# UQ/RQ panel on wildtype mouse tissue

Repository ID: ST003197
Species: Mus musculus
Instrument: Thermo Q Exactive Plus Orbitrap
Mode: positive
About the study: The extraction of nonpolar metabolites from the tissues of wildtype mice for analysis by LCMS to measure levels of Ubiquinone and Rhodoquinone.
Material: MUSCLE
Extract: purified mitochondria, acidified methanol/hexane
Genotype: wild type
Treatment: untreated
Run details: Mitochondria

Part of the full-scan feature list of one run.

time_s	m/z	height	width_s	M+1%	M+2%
271	888.639	4.7e5	3	55	17
271	695.449	2.8e5	3	-	-
271	694.615	1.3e5	4	-	-
271	799.650	9.9e4	5	-	-
271	614.465	7.8e4	6	-	-
271	749.518	7.3e4	6	-	-
271	606.568	5.6e4	2	-	-
271	885.701	5.4e4	17	-	-
271	958.754	5.2e4	7	-	-
272	830.637	2.8e6	2	53	22
272	686.556	7.9e5	3	46	41
272	634.544	5.0e5	2	-	-
272	684.556	3.5e5	2	64	-
272	691.513	3.2e5	4	-	-
272	744.566	3.0e5	4	51	-
272	856.651	2.2e5	4	70	-
272	741.467	2.2e5	4	-	-
272	858.666	2.1e5	4	51	-
272	992.725	1.8e5	4	76	35
272	806.651	1.8e5	2	-	-
272	816.623	1.5e5	4	-	-
272	672.534	1.4e5	6	-	-
272	757.622	1.1e5	5	-	-
272	800.652	9.8e4	8	62	-
272	910.747	9.8e4	5	-	-
272	730.558	9.6e4	4	-	-
272	971.774	9.6e4	3	87	-
272	794.691	8.9e4	4	-	-
272	825.670	8.5e4	3	-	-
272	852.717	8.4e4	7	-	-
272	842.660	7.4e4	4	-	-
272	932.664	7.3e4	2	79	-
272	699.581	7.3e4	5	-	-
272	708.633	6.6e4	9	48	94
272	717.555	6.3e4	9	-	-
272	668.532	6.2e4	4	-	-
272	638.577	6.0e4	24	64	-
272	749.512	5.7e4	6	-	-
272	874.625	5.5e4	5	82	-
272	670.544	5.5e4	4	-	-
272	618.515	5.3e4	2	-	-
272	726.598	5.3e4	5	-	-
272	942.726	5.3e4	4	81	95
272	827.680	5.3e4	12	-	-
272	732.541	5.1e4	3	-	-
272	883.668	5.0e4	2	-	-
272	607.393	5.4e6	2	42	10
272	624.419	2.1e6	2	-	-
272	652.451	1.7e6	2	45	-
272	643.484	1.3e6	2	47	-
272	680.479	9.5e5	2	50	-
272	802.597	7.8e5	2	59	-
272	660.539	6.1e5	3	36	-
272	700.575	5.2e5	3	49	-
272	714.589	3.6e5	3	66	43
272	629.375	3.1e5	2	37	-
272	694.461	2.4e5	2	-	-
272	758.582	2.4e5	4	54	-
272	936.754	2.1e5	4	-	-
272	844.650	2.0e5	4	57	-
272	772.600	2.0e5	4	56	42
272	705.525	2.0e5	4	-	-
272	603.535	1.7e5	13	-	-
272	962.779	1.4e5	2	72	43
272	812.507	1.4e5	2	52	-
272	834.678	1.2e5	3	-	-
272	610.622	1.2e5	4	42	-
272	728.602	1.1e5	8	67	-
272	760.595	1.1e5	4	-	-
272	938.806	1.1e5	2	-	-
272	770.610	1.1e5	3	61	-
272	808.682	1.0e5	4	-	-
272	788.614	1.0e5	6	54	-
272	766.663	9.8e4	6	46	-
272	615.586	9.8e4	5	-	-
272	896.744	9.7e4	4	-	-
272	750.655	9.5e4	7	43	-
272	712.584	9.4e4	5	52	-
272	809.544	8.9e4	4	-	-
272	601.529	7.6e4	5	52	-
272	922.751	7.3e4	7	-	-
272	645.346	7.2e4	3	-	-
272	911.734	7.2e4	4	-	-
272	740.624	6.9e4	4	-	-
272	622.580	6.6e4	10	-	-
272	914.730	6.6e4	4	-	-
272	867.715	6.6e4	7	-	-
272	754.651	6.6e4	6	-	-
272	917.692	6.3e4	6	-	-
272	921.736	6.2e4	7	-	-
272	893.737	5.9e4	6	-	-
272	678.594	5.9e4	15	70	-
272	801.648	5.6e4	5	-	-
272	763.538	5.6e4	6	-	-
272	648.585	5.3e4	3	-	-
272	741.610	5.2e4	6	-	-
273	631.495	1.1e6	2	40	-
273	659.529	7.9e5	2	-	-
273	807.547	4.4e5	3	-	-
273	793.640	2.2e5	2	-	-
